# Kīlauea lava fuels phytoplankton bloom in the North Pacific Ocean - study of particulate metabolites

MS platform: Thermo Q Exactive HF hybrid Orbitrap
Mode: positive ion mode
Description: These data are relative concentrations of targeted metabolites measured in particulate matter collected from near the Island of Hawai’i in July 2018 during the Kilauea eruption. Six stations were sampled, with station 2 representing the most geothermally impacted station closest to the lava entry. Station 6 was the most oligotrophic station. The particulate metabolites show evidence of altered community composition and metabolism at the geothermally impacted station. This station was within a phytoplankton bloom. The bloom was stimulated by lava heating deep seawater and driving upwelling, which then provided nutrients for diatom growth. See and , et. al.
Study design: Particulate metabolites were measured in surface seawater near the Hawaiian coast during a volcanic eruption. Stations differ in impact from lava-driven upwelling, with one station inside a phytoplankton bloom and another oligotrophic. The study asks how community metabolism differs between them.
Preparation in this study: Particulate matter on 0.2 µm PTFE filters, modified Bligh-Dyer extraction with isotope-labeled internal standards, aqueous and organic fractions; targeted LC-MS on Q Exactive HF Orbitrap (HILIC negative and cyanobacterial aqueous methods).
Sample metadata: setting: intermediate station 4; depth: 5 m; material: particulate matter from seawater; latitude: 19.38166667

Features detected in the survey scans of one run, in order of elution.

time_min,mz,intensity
0.52,164.067,7.7e5
0.53,172.977,8.4e5
0.53,122.019,5.2e5
0.53,111.092,5.1e5
0.53,146.961,2.8e5
0.53,136.062,2.4e5
0.53,109.076,1.9e5
0.53,166.943,1.5e5
0.53,103.956,1.4e5
0.53,112.087,1.3e5
0.53,101.071,9.8e4
0.53,97.077,9.0e4
0.53,184.961,8.6e4
0.53,236.939,8.6e4
0.53,275.889,7.7e4
0.53,151.098,7.6e4
0.53,113.108,7.3e4
0.53,125.961,7.1e4
0.53,207.925,6.8e4
0.53,284.834,6.3e4
0.53,125.082,6.1e4
0.53,129.954,5.1e4
0.53,168.940,5.0e4
0.53,128.082,4.4e4
0.53,127.087,3.8e4
0.53,189.959,3.9e5
0.53,165.983,3.6e5
0.53,213.983,3.0e5
0.53,227.983,2.5e5
0.53,178.123,1.4e5
0.53,204.967,1.3e5
0.53,214.004,1.3e5
0.53,354.033,1.3e5
0.53,191.956,1.2e5
0.53,184.540,1.2e5
0.53,167.982,7.5e4
0.53,127.967,6.0e4
0.53,229.003,5.3e4
0.53,293.855,4.8e4
0.53,103.087,4.5e4
0.53,254.949,3.9e4
0.54,97.029,3.2e5
0.54,130.086,1.8e5
0.54,222.113,7.5e4
0.54,102.128,6.8e4
0.54,255.011,6.6e4
0.54,174.977,6.3e4
0.54,131.070,3.9e4
0.54,96.053,8.8e4
0.55,150.014,4.7e5
0.55,216.096,9.5e4
0.55,139.982,6.9e4
0.55,182.136,5.7e4
0.55,114.055,4.2e4
0.55,125.024,3.8e4
0.55,173.030,3.9e5
0.55,125.060,1.1e5
0.55,259.148,7.9e4
0.55,137.096,4.5e4
0.55,193.038,3.6e4
0.56,115.076,6.4e5
0.56,97.065,3.9e5
0.56,156.984,3.1e5
0.56,231.116,1.7e5
0.56,95.086,1.6e5
0.56,278.027,1.3e5
0.56,111.044,1.1e5
0.56,198.011,1.1e5
0.56,122.037,9.7e4
0.56,174.995,9.3e4
0.56,339.069,8.7e4
0.56,226.053,8.1e4
0.56,216.054,7.3e4
0.56,126.983,6.9e4
0.56,217.954,6.2e4
0.56,121.101,5.3e4
0.56,185.154,4.7e4
0.56,135.117,4.2e4
0.56,173.916,3.8e4
0.56,231.019,3.5e4
0.57,94.066,4.5e5
0.57,108.045,4.4e5
0.57,96.003,4.3e5
0.57,129.091,4.2e5
0.57,114.092,3.2e5
0.57,113.060,2.9e5
0.57,100.113,2.7e5
0.57,136.022,2.5e5
0.57,127.076,2.2e5
0.57,125.096,2.1e5
0.57,139.112,1.8e5
0.57,210.058,1.8e5
0.57,109.102,1.5e5
0.57,139.075,1.2e5
0.57,127.112,1.1e5
0.57,153.091,9.6e4
0.57,102.055,9.1e4
0.57,153.127,8.6e4
0.57,108.022,8.5e4
0.57,237.938,8.1e4
